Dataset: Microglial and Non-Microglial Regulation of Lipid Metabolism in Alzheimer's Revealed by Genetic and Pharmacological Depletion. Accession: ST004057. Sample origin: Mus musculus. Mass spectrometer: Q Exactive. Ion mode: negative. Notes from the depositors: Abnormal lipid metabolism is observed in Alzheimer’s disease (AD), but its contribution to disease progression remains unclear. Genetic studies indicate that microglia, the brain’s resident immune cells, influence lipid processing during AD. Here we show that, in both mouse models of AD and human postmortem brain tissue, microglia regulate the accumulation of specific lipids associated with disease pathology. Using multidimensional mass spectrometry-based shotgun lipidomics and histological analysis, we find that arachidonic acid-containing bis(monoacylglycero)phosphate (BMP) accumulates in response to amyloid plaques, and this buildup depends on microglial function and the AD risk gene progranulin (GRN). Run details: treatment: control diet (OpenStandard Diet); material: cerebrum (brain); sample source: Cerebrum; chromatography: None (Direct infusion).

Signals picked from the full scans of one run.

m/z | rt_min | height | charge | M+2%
683.306 | 0.86 | 8.5e4 | - | -
781.531 | 0.86 | 7.7e4 | - | -
582.516 | 0.86 | 7.7e4 | - | -
593.492 | 0.86 | 7.5e4 | - | -
647.463 | 0.86 | 7.1e4 | - | -
571.289 | 0.86 | 7.1e4 | - | -
587.501 | 0.86 | 7.0e4 | - | -
621.449 | 0.86 | 6.7e4 | - | -
563.301 | 0.86 | 6.5e4 | - | -
576.447 | 0.86 | 6.4e4 | - | -
774.496 | 0.87 | 5.8e4 | - | -
914.531 | 0.88 | 9.9e4 | - | -
584.415 | 0.88 | 9.1e4 | - | -
601.360 | 0.88 | 7.0e4 | - | -
567.272 | 0.88 | 6.1e4 | - | -
908.638 | 0.88 | 6.0e4 | - | -
808.547 | 0.89 | 2.6e5 | - | -
814.558 | 0.89 | 2.2e5 | - | -
719.284 | 0.89 | 8.6e4 | - | -
911.558 | 0.89 | 7.3e4 | - | -
793.937 | 0.89 | 5.9e4 | - | -
993.924 | 0.89 | 5.8e4 | - | -
917.925 | 0.89 | 5.5e4 | - | -
724.945 | 0.90 | 1.9e5 | - | -
924.924 | 0.90 | 1.6e5 | - | -
634.946 | 0.90 | 1.5e5 | - | -
893.428 | 0.90 | 1.3e5 | - | -
983.916 | 0.90 | 9.8e4 | - | -
723.978 | 0.90 | 9.0e4 | - | -
850.521 | 0.90 | 7.6e4 | - | -
784.936 | 0.90 | 6.7e4 | - | -
728.511 | 0.90 | 5.5e4 | - | -
627.450 | 0.91 | 1.1e5 | - | -
822.540 | 0.91 | 8.0e4 | - | -
870.619 | 0.91 | 7.9e4 | - | -
585.486 | 0.91 | 7.6e4 | - | -
795.515 | 0.91 | 6.5e4 | - | -
710.467 | 0.91 | 5.8e4 | - | -
830.589 | 0.91 | 5.7e4 | - | -
988.841 | 0.91 | 5.6e4 | - | -
645.910 | 0.91 | 5.5e4 | - | -
721.335 | 0.93 | 2.4e5 | - | -
604.324 | 0.93 | 1.7e5 | - | -
613.409 | 0.93 | 6.9e4 | - | -
592.479 | 0.93 | 6.4e4 | - | -
940.924 | 0.93 | 4.9e4 | - | -
905.619 | 0.94 | 2.7e5 | - | -
907.635 | 0.94 | 2.3e5 | - | -
862.605 | 0.94 | 2.1e5 | - | -
754.572 | 0.94 | 1.1e5 | - | -
620.918 | 0.94 | 1.1e5 | - | -
729.561 | 0.94 | 9.1e4 | - | -
759.433 | 0.94 | 7.0e4 | - | -
877.624 | 0.94 | 6.5e4 | - | -
623.526 | 0.95 | 5.4e4 | - | -
664.345 | 0.97 | 7.5e4 | - | -
795.571 | 0.97 | 6.8e4 | - | -
853.843 | 0.97 | 6.1e4 | - | -
593.448 | 0.98 | 2.3e5 | - | -
974.917 | 0.98 | 1.9e5 | - | -
607.471 | 0.98 | 1.1e5 | - | -
678.906 | 0.98 | 7.6e4 | - | -
967.921 | 0.98 | 7.4e4 | - | -
596.469 | 0.98 | 7.4e4 | - | -
936.935 | 0.98 | 6.6e4 | - | -
630.375 | 0.99 | 2.4e5 | - | -
633.331 | 0.99 | 1.8e5 | - | -
974.551 | 0.99 | 1.4e5 | - | -
802.405 | 0.99 | 1.3e5 | - | -
833.928 | 0.99 | 1.1e5 | - | -
718.401 | 0.99 | 9.5e4 | - | -
593.407 | 0.99 | 8.8e4 | - | -
830.589 | 0.99 | 7.8e4 | - | -
968.941 | 0.99 | 7.5e4 | - | -
819.515 | 0.99 | 7.3e4 | - | -
892.642 | 0.99 | 7.0e4 | - | -
819.487 | 0.99 | 6.8e4 | - | -
790.479 | 0.99 | 6.7e4 | - | -
711.365 | 0.99 | 6.0e4 | - | -
868.948 | 0.99 | 5.3e4 | - | -
842.430 | 0.99 | 7.9e4 | - | -
846.526 | 0.99 | 6.5e4 | - | -
794.567 | 1.01 | 1.3e5 | - | -
694.355 | 1.01 | 8.2e4 | - | -
729.541 | 1.01 | 6.3e4 | - | -
655.419 | 1.01 | 6.1e4 | - | -
761.491 | 1.02 | 2.5e5 | - | -
879.498 | 1.02 | 2.4e5 | - | -
806.545 | 1.02 | 2.2e5 | - | -
910.550 | 1.02 | 1.9e5 | - | -
807.498 | 1.02 | 1.5e5 | - | -
850.521 | 1.02 | 1.4e5 | - | -
834.485 | 1.02 | 1.4e5 | - | -
815.561 | 1.02 | 1.3e5 | - | -
678.402 | 1.02 | 1.2e5 | - | -
739.169 | 1.02 | 1.2e5 | - | -
803.560 | 1.02 | 7.4e4 | - | -
612.097 | 1.02 | 6.7e4 | - | -
809.934 | 1.03 | 2.7e5 | - | -
941.802 | 1.03 | 2.7e5 | - | -
